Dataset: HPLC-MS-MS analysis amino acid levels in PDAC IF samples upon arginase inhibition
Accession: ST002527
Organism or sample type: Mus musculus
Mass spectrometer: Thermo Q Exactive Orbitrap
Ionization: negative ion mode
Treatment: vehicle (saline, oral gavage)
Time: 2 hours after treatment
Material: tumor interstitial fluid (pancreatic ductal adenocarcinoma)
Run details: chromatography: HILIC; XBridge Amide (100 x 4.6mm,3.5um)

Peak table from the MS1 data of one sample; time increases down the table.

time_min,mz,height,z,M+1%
8.95,385.043,6.4e4,-,-
8.95,139.045,5.9e4,-,-
8.95,205.963,5.8e4,-,-
8.95,287.981,5.4e4,-,-
8.95,175.001,4.3e4,-,-
8.95,144.046,4.3e4,-,-
8.95,227.104,4.1e4,-,-
8.95,140.036,3.7e4,-,-
8.95,467.061,3.2e4,-,-
8.97,83.025,4.0e5,-,-
8.97,114.020,2.3e5,-,-
8.97,215.033,2.2e5,-,-
8.97,215.082,1.7e5,-,-
8.97,173.004,1.5e5,-,-
8.97,98.025,1.3e5,-,-
8.97,325.175,1.2e5,-,-
8.97,394.162,9.0e4,-,-
8.97,133.028,7.1e4,-,-
8.97,251.989,6.2e4,-,-
8.97,217.079,6.2e4,-,-
8.97,140.012,5.7e4,-,-
8.97,119.031,4.0e4,-,-
8.97,275.029,3.1e4,-,-
8.99,113.036,3.4e5,-,-
8.99,359.218,2.3e5,-,-
8.99,230.007,2.2e5,-,-
8.99,107.039,1.8e5,-,-
8.99,246.077,1.3e5,-,-
8.99,227.059,1.0e5,-,-
8.99,95.025,8.8e4,-,-
8.99,89.029,7.7e4,-,-
8.99,136.094,7.4e4,-,-
8.99,350.099,7.4e4,-,-
8.99,110.046,6.6e4,-,-
8.99,75.013,6.3e4,-,-
8.99,243.919,4.6e4,-,-
8.99,123.020,3.4e4,-,-
8.99,132.043,3.2e4,-,-
8.99,344.033,2.8e4,-,-
8.99,110.899,2.8e4,-,-
9.02,178.102,6.5e5,-,-
9.02,312.026,3.0e5,-,-
9.02,251.041,1.9e5,-,-
9.02,162.077,1.5e5,-,-
9.02,168.078,1.2e5,-,-
9.02,92.928,1.0e5,-,-
9.02,137.036,1.0e5,-,-
9.02,155.059,9.1e4,-,-
9.02,288.060,7.7e4,-,-
9.02,410.003,6.9e4,-,-
9.02,341.016,6.8e4,-,-
9.02,218.140,6.8e4,-,-
9.02,66.018,6.7e4,-,-
9.02,388.055,6.0e4,-,-
9.02,127.015,5.5e4,-,-
9.02,169.986,5.3e4,-,-
9.02,278.052,4.9e4,-,-
9.02,235.018,4.9e4,-,-
9.02,295.995,4.8e4,-,-
9.02,213.049,4.6e4,-,-
9.02,215.015,4.6e4,-,-
9.02,274.177,4.5e4,-,-
9.02,190.036,4.0e4,-,-
9.02,119.947,4.0e4,-,-
9.02,138.987,2.9e4,-,-
9.02,227.005,2.8e4,-,-
9.02,104.043,2.4e4,-,-
9.02,450.159,2.3e4,-,-
9.04,267.963,4.5e5,1,6
9.04,346.056,4.0e5,1,10
9.04,135.096,3.2e5,-,-
9.04,180.102,2.9e5,-,-
9.04,261.108,2.9e5,-,-
9.04,221.031,2.5e5,-,-
9.04,186.038,1.9e5,-,-
9.04,322.104,1.6e5,-,-
9.04,247.034,1.5e5,-,-
9.04,190.046,1.4e5,-,-
9.04,326.111,1.4e5,-,-
9.04,253.038,1.4e5,-,-
9.04,397.174,1.2e5,-,-
9.04,137.097,1.1e5,-,-
9.04,365.941,9.9e4,-,-
9.04,120.017,8.6e4,-,-
9.04,233.030,8.3e4,-,-
9.04,272.973,8.3e4,-,-
9.04,196.994,6.9e4,-,-
9.04,180.038,6.7e4,-,-
9.04,148.062,6.0e4,-,-
9.04,255.048,5.9e4,-,-
9.04,130.081,5.4e4,-,-
9.04,197.049,5.1e4,-,-
9.04,349.115,4.9e4,-,-
9.04,446.152,4.4e4,-,-
9.04,118.041,3.1e4,-,-
9.04,181.975,3.0e4,-,-
9.04,138.104,2.9e4,-,-
9.07,229.023,3.7e5,-,-
9.07,261.050,3.2e5,-,-
9.07,272.065,2.5e5,-,-
9.07,252.039,2.4e5,-,-
9.07,377.058,1.2e5,-,-
9.07,359.086,9.5e4,-,-
9.07,276.079,8.6e4,-,-
9.07,444.033,7.4e4,-,-
9.07,263.067,7.1e4,-,-
9.07,315.038,6.4e4,-,-
9.07,327.000,6.4e4,-,-
9.07,397.967,6.3e4,-,-
9.07,208.017,5.7e4,-,-
9.07,457.063,5.4e4,-,-
9.07,255.035,5.3e4,-,-
9.07,268.947,5.2e4,-,-
9.07,303.997,4.8e4,-,-
9.07,495.151,4.6e4,-,-
9.07,374.056,3.1e4,-,-
9.09,473.037,2.7e5,-,-
9.09,172.002,1.5e5,-,-
9.09,370.043,8.1e4,-,-
9.09,424.978,3.8e4,-,-
9.09,221.039,3.3e4,-,-
9.11,156.983,7.6e5,-,-
9.11,156.982,2.8e5,-,-
9.11,181.072,1.6e5,-,-
9.11,281.979,1.3e5,-,-
9.11,377.086,1.2e5,-,-
9.11,216.028,7.3e4,-,-
9.11,351.015,6.7e4,-,-
9.11,475.035,6.2e4,-,-
9.11,108.902,6.1e4,-,-
9.11,232.979,4.5e4,-,-
9.11,289.995,4.2e4,-,-
9.11,359.028,4.2e4,-,-
9.11,203.068,3.8e4,-,-
9.11,366.925,3.3e4,-,-
9.11,160.908,3.2e4,-,-
9.14,221.067,2.4e5,-,-
9.14,328.901,1.9e5,-,-
9.14,139.976,8.5e4,-,-
9.14,281.088,7.2e4,-,-
9.14,428.875,6.5e4,-,-
9.14,263.077,5.5e4,-,-
9.14,136.942,5.0e4,-,-
9.14,212.033,5.0e4,-,-
9.14,468.020,3.0e4,-,-
9.16,156.078,4.7e5,-,-
9.16,157.912,4.6e5,-,-
9.16,338.930,2.9e5,-,-
9.16,310.935,2.0e5,-,-
9.16,186.017,1.9e5,-,-
9.16,268.983,1.7e5,-,-
9.16,408.912,1.6e5,-,-
9.16,238.892,1.5e5,-,-
9.16,426.878,1.5e5,-,-
9.16,436.907,1.3e5,-,-
9.16,439.087,1.2e5,-,-
9.16,230.923,1.0e5,-,-
9.16,97.977,1.0e5,-,-
9.16,499.107,8.7e4,-,-
9.16,263.097,8.7e4,-,-
9.16,314.980,8.2e4,-,-
9.16,276.848,7.5e4,-,-
9.16,266.968,7.5e4,-,-
9.16,404.917,6.4e4,-,-
9.16,452.902,6.2e4,-,-
9.16,412.958,6.0e4,-,-
9.16,438.905,3.9e4,-,-
9.16,463.918,3.4e4,-,-
9.16,350.017,3.0e4,-,-
9.16,137.997,2.8e4,-,-
9.19,134.944,4.7e5,-,-
9.19,168.991,4.4e5,-,-
9.19,157.197,2.8e5,-,-
9.19,156.783,2.6e5,-,-
9.19,156.077,2.4e5,-,-
9.19,240.952,2.1e5,-,-
9.19,330.898,1.1e5,-,-
9.19,356.941,8.6e4,-,-
9.19,454.919,8.4e4,-,-
9.19,143.971,8.3e4,-,-
9.19,364.945,6.4e4,-,-
9.19,228.064,6.1e4,-,-
9.19,172.986,5.4e4,-,-
9.19,284.979,4.7e4,-,-
9.19,396.982,4.6e4,-,-
9.19,128.960,3.9e4,-,-
9.19,382.956,3.7e4,-,-
9.21,96.970,2.4e5,-,-
9.21,120.038,1.6e5,-,-
9.24,156.582,2.0e5,-,-
9.24,157.402,1.7e5,-,-
9.24,420.933,1.3e5,-,-
9.24,156.973,1.2e5,-,-
9.24,157.006,1.0e5,-,-
9.24,156.787,8.9e4,-,-
9.24,412.901,5.6e4,-,-
9.26,157.043,3.7e5,-,-
9.26,322.956,3.5e5,-,-
9.26,294.961,2.2e5,-,-
9.26,82.003,2.1e5,-,-
9.26,312.926,1.6e5,-,-
9.26,392.938,1.3e5,-,-
9.26,97.977,6.7e4,-,-
9.26,314.924,4.6e4,-,-
9.28,306.981,7.5e5,-,-
9.28,224.978,2.9e5,-,-
9.28,404.959,2.5e5,-,-
9.28,278.986,2.3e5,-,-
9.28,229.012,2.2e5,-,-
9.28,245.076,1.9e5,-,-
9.28,236.065,1.9e5,-,-
9.28,483.133,1.8e5,-,-
9.28,376.964,1.8e5,-,-
9.28,486.961,1.6e5,-,-
9.28,394.930,1.4e5,-,-
9.28,214.950,1.4e5,-,-
9.28,323.029,1.3e5,-,-
9.28,298.950,1.2e5,-,-
9.28,250.994,1.1e5,-,-
9.28,190.046,1.0e5,-,-
9.28,396.927,7.5e4,-,-
9.31,141.005,4.9e5,-,-
9.31,487.002,4.3e5,-,-
9.31,360.990,2.5e5,-,-
9.31,296.952,2.1e5,-,-
9.31,460.959,1.6e5,-,-
9.31,253.009,1.3e5,-,-
9.31,458.967,1.3e5,-,-
9.31,351.008,8.7e4,-,-
9.31,476.933,7.6e4,-,-
9.33,388.985,5.1e5,-,-
9.33,140.237,2.9e5,-,-
9.33,378.956,2.5e5,-,-
9.33,442.993,1.5e5,-,-
9.33,157.011,1.2e5,-,-
9.33,195.087,8.4e4,-,-
9.35,141.799,6.2e5,-,-
9.35,141.034,4.4e5,-,-
9.35,470.988,2.3e5,-,-
9.35,140.009,8.5e4,-,-
9.40,198.075,1.7e5,-,-
9.40,252.046,1.0e5,-,-
9.43,253.031,3.8e5,-,-
9.43,96.960,2.9e5,-,-
9.43,156.028,1.9e5,-,-
9.43,212.090,1.6e5,-,-
9.43,417.037,1.6e5,-,-
9.43,200.945,1.4e5,-,-
9.43,222.327,1.1e5,-,-
9.43,222.982,9.0e4,-,-
9.43,304.964,8.0e4,-,-
9.43,446.954,6.6e4,-,-
9.43,102.957,5.0e4,-,-
9.45,321.080,2.6e5,-,-
9.45,223.110,1.7e5,-,-
9.45,282.948,1.5e5,-,-
9.45,305.170,1.4e5,-,-
9.45,129.020,8.3e4,-,-
9.45,306.136,8.3e4,-,-
9.45,303.915,8.0e4,-,-
9.47,144.025,2.4e5,-,-
9.47,215.033,1.7e5,-,-
9.47,225.062,1.4e5,-,-
9.47,386.993,1.2e5,-,-
9.47,311.015,8.0e4,-,-
9.47,142.040,7.6e4,-,-
9.47,129.039,7.0e4,-,-
9.50,362.982,7.1e5,-,-
9.50,335.034,2.5e5,-,-
9.50,141.041,2.1e5,-,-
9.50,333.060,1.8e5,-,-
9.50,140.982,1.8e5,-,-
9.50,222.062,1.1e5,-,-
9.50,117.976,9.2e4,-,-
9.50,125.036,9.1e4,-,-
9.52,140.670,7.1e5,-,-
9.52,141.368,5.7e5,-,-
9.52,82.003,3.6e5,-,-
9.52,76.258,1.9e5,-,-
9.52,390.034,1.5e5,-,-
9.52,61.020,5.9e4,-,-
9.54,140.995,6.5e5,-,-
9.54,170.044,3.6e5,-,-
9.54,200.973,1.5e5,-,-
9.54,389.291,8.8e4,-,-
9.59,305.038,4.6e5,-,-
9.59,141.805,1.7e5,-,-
9.59,96.758,1.3e5,-,-
9.59,387.060,1.3e5,-,-
9.59,223.038,1.2e5,-,-
9.59,210.008,1.2e5,-,-
9.59,122.023,1.0e5,-,-
9.59,140.611,9.3e4,-,-
9.59,122.025,6.6e4,-,-
9.59,117.260,6.4e4,-,-
9.59,428.022,5.7e4,-,-
9.62,305.041,6.0e5,-,-
9.62,223.029,5.5e5,-,-
9.62,127.996,4.6e5,-,-
9.62,444.985,4.3e5,-,-
9.62,387.053,4.1e5,-,-
9.62,387.047,3.2e5,-,-
9.62,223.035,2.5e5,-,-
9.62,364.979,2.1e5,-,-
9.62,305.047,1.9e5,-,-
9.62,305.000,1.9e5,-,-
9.62,304.881,1.4e5,-,-
9.62,386.820,8.1e4,-,-
9.62,387.113,6.1e4,-,-
9.64,280.979,6.7e5,-,-
9.64,198.975,4.2e5,-,-
9.64,140.244,2.1e5,-,-
9.64,195.051,9.5e4,-,-
9.64,180.038,8.8e4,-,-
9.66,282.976,2.5e5,-,-
9.66,224.579,1.9e5,-,-
9.66,221.477,1.8e5,-,-
9.66,302.558,1.8e5,-,-
9.66,307.518,1.7e5,-,-
9.66,446.982,1.7e5,-,-
9.66,129.006,1.1e5,-,-
9.66,390.594,1.0e5,-,-
9.66,383.507,8.9e4,-,-
9.69,305.583,8.1e4,-,-
9.69,304.961,7.2e4,-,-
9.71,141.076,4.6e5,-,-
9.71,304.995,1.2e5,-,-
9.73,305.165,1.4e5,-,-
9.73,302.562,1.1e5,-,-
9.73,119.025,5.9e4,-,-
9.76,140.957,3.9e5,-,-
9.76,223.370,1.3e5,-,-
9.76,97.027,1.2e5,-,-
9.76,222.669,9.2e4,-,-
9.76,304.462,7.6e4,-,-
9.78,141.803,2.7e5,-,-
9.80,141.031,3.2e5,-,-
9.80,140.992,1.9e5,-,-
9.80,156.912,1.4e5,-,-
9.80,304.876,1.4e5,-,-
9.80,307.523,1.3e5,-,-
9.80,141.369,9.9e4,-,-
9.80,383.500,8.3e4,-,-
9.80,390.602,8.0e4,-,-
9.80,296.953,6.3e4,-,-
9.80,363.985,5.2e4,-,-
9.83,142.026,1.6e5,-,-
9.83,381.009,1.6e5,-,-
9.83,305.000,1.5e5,-,-
9.83,144.067,1.0e5,-,-
9.83,95.025,9.0e4,-,-
9.85,141.076,4.6e5,-,-
9.85,387.006,2.1e5,-,-
9.85,141.053,2.0e5,-,-
9.85,417.323,1.8e5,1,33
9.85,155.032,1.5e5,-,-
9.85,125.993,5.7e4,-,-
9.85,117.260,5.1e4,-,-
9.88,141.039,2.5e5,-,-
9.88,120.038,2.2e5,-,-
9.88,463.012,1.2e5,-,-
9.88,142.016,1.2e5,-,-
9.90,140.670,2.8e5,-,-
9.90,223.111,1.3e5,-,-
9.90,129.006,9.3e4,-,-
9.92,140.999,6.1e5,-,-
9.92,427.019,5.6e5,-,-
9.92,140.843,5.4e5,-,-
9.92,141.367,5.1e5,-,-
9.92,141.135,1.7e5,-,-
9.92,129.020,1.3e5,-,-
9.92,221.479,1.1e5,-,-
9.92,302.561,1.1e5,-,-
9.92,307.516,9.5e4,-,-
9.92,305.171,7.0e4,-,-
9.92,222.985,6.2e4,-,-
9.92,304.469,5.5e4,-,-
9.92,129.039,5.5e4,-,-
9.95,492.991,2.2e5,-,-
9.95,222.931,1.4e5,-,-
9.95,113.025,8.5e4,-,-
9.97,410.988,2.6e5,-,-
9.97,223.108,1.0e5,-,-
9.99,115.059,4.9e4,-,-
10.02,264.016,9.1e4,-,-
10.02,281.982,4.7e4,-,-
10.02,112.922,4.7e4,-,-
10.02,321.011,4.2e4,-,-
10.02,119.973,4.1e4,-,-
10.04,181.009,3.3e5,-,-
10.04,260.976,9.7e4,-,-
10.04,445.187,4.8e4,-,-
10.06,140.973,4.1e5,-,-
10.06,141.795,7.6e4,-,-
10.06,283.029,6.7e4,-,-
10.09,140.244,9.6e4,-,-
10.09,282.958,9.1e4,-,-
10.09,141.049,8.3e4,-,-
10.09,201.020,7.0e4,-,-
10.09,141.043,6.4e4,-,-
